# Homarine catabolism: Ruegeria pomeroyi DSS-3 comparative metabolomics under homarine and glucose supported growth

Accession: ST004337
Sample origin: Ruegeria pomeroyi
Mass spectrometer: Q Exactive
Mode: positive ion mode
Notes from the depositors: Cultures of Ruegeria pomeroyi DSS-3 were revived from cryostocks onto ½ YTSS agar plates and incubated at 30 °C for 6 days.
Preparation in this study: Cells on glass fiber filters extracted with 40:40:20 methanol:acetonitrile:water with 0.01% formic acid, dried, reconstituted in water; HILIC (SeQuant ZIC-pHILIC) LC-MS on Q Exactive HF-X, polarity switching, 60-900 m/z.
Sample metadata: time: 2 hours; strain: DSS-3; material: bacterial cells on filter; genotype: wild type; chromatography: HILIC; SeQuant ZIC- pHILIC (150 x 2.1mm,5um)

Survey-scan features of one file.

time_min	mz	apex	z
24.87	86.080	1.5e5	-
24.87	198.055	1.3e5	-
24.87	345.942	3.7e4	-
24.87	86.073	3.2e4	-
24.87	165.064	2.9e4	-
24.87	212.986	2.7e4	-
24.87	226.180	2.4e4	-
24.87	124.059	2.3e4	-
24.87	73.066	2.2e4	-
24.87	223.058	2.1e4	-
24.87	96.024	1.9e4	-
24.87	143.045	1.9e4	-
24.87	311.966	1.8e4	-
24.87	230.065	1.7e4	-
24.88	85.052	4.4e4	-
24.88	227.227	2.6e4	-
24.88	259.021	2.2e4	-
24.88	60.068	1.6e4	-
24.90	86.084	1.5e5	-
24.90	82.027	3.0e4	-
24.90	185.023	2.6e4	-
24.90	144.052	2.4e4	-
24.91	136.062	6.2e4	-
24.91	195.065	3.2e4	-
24.93	176.026	6.3e4	-
24.93	136.046	4.9e4	-
24.93	146.030	3.0e4	-
24.94	120.973	1.0e5	-
24.94	200.042	5.4e4	-
24.94	175.039	5.2e4	-
24.94	140.067	5.2e4	-
24.94	241.019	3.8e4	-
24.94	236.953	2.7e4	-
24.94	157.980	2.3e4	-
